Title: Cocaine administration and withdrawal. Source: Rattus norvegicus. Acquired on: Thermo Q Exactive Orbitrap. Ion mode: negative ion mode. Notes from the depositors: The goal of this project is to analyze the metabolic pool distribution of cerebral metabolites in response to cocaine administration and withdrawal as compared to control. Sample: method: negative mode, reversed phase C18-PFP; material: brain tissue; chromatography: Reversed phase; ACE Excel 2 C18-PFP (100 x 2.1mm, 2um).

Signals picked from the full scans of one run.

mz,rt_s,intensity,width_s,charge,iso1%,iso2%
669.3,132,6.3e3,4,1,65,-
656.2,132,6.1e3,5,-,-,-
836.3,132,5.9e3,3,-,-,-
533.5,132,5.8e3,3,-,-,-
447.1,132,5.8e3,4,-,-,-
445.1,133,3.7e4,2,-,-,-
926.2,133,1.9e4,1,-,-,-
464.0,133,1.8e4,2,-,-,-
330.2,133,1.7e4,2,1,20,-
444.3,133,1.3e4,2,-,-,-
861.3,133,1.0e4,3,-,-,-
529.2,133,8.6e3,4,-,-,-
374.2,133,8.4e3,3,-,-,-
265.2,133,8.0e3,3,-,-,-
653.2,133,7.9e3,2,-,-,-
655.2,133,7.7e3,3,-,-,-
502.4,133,7.5e3,4,-,-,-
590.0,133,7.4e3,2,-,-,-
650.2,133,7.4e3,2,-,-,-
481.2,133,7.3e3,4,-,-,-
591.2,133,7.0e3,4,-,-,-
965.0,133,6.5e3,3,-,-,-
467.2,133,6.5e3,2,-,-,-
580.1,133,6.1e3,3,-,-,-
781.2,133,6.0e3,4,-,-,-
867.4,133,5.7e3,6,-,-,-
420.2,133,3.0e4,2,1,32,-
258.1,133,2.0e4,2,1,24,-
260.2,133,2.0e4,2,-,-,-
458.2,133,1.7e4,2,1,33,24
483.1,133,8.8e3,2,-,-,-
527.2,133,7.3e3,3,-,-,-
690.4,133,6.1e3,3,-,-,-
582.2,133,6.1e3,6,-,-,-
288.2,134,1.2e4,2,-,-,-
276.1,134,9.1e3,2,1,29,-
660.4,134,6.2e3,6,-,-,-
830.2,134,1.5e4,2,1,27,-
297.2,134,1.2e4,2,1,33,-
560.0,134,7.5e3,3,-,-,-
251.2,134,5.7e3,2,-,-,-
850.5,135,3.2e4,4,-,-,-
713.0,135,2.9e4,2,1,47,21
651.1,135,2.1e4,2,1,23,-
378.2,135,9.2e3,3,-,-,-
396.2,135,8.7e3,5,-,-,-
461.2,135,7.8e3,3,1,34,-
584.2,135,7.6e3,4,-,-,-
938.0,135,5.7e3,8,1,74,-
227.2,135,8.8e3,3,-,-,-
217.1,135,6.4e3,2,-,-,-
367.1,136,1.6e4,3,1,23,-
373.2,136,9.8e3,4,-,-,-
782.4,136,9.7e3,4,-,-,-
783.3,136,9.1e3,3,-,-,-
607.3,136,7.0e3,3,-,-,-
733.1,136,6.4e3,7,-,-,-
455.2,136,1.8e4,2,-,-,-
608.1,136,1.2e4,3,-,-,-
411.1,136,7.4e3,3,-,-,-
499.0,137,4.1e4,1,1,29,-
282.2,137,1.7e4,2,-,-,-
712.5,137,1.3e4,6,-,-,-
271.2,137,1.1e4,2,-,-,-
285.1,137,6.8e3,2,-,-,-
521.3,137,6.8e3,2,-,-,-
192.1,137,3.7e4,2,1,17,-
172.1,137,2.8e4,2,1,21,-
750.4,137,6.5e3,3,-,-,-
442.1,137,6.1e3,2,1,37,-
423.2,138,4.1e4,2,1,22,14
176.1,138,3.6e4,2,1,13,-
784.1,138,2.2e4,3,1,44,21
441.3,138,5.7e3,4,-,-,-
450.2,138,1.7e4,4,1,26,-
862.5,138,8.9e3,4,-,-,-
580.2,138,5.8e3,4,-,-,-
816.2,139,2.6e4,3,1,23,-
384.2,139,1.2e4,2,1,18,-
913.5,139,6.4e3,2,-,-,-
815.6,139,3.7e4,2,-,-,-
389.1,139,9.1e3,3,-,-,-
826.6,139,8.3e3,4,1,62,-
390.2,139,5.9e3,3,-,-,-
299.1,140,1.1e4,2,-,-,-
417.2,140,9.7e3,2,1,45,-
680.0,140,6.3e3,3,-,-,-
538.1,140,6.1e3,3,1,35,-
416.1,140,1.4e4,2,-,-,-
550.3,140,9.3e3,2,1,52,-
657.2,140,6.2e3,3,-,-,-
287.1,140,6.0e3,7,-,-,-
720.1,140,5.8e3,9,-,-,-
358.0,141,1.5e4,2,-,-,-
616.8,141,1.1e4,2,-,-,-
657.9,141,1.1e4,3,1,48,-
398.2,141,1.0e4,2,1,24,28
376.2,141,9.3e3,2,-,-,-
717.2,141,5.9e3,4,-,-,-
244.1,141,5.8e3,5,-,-,-
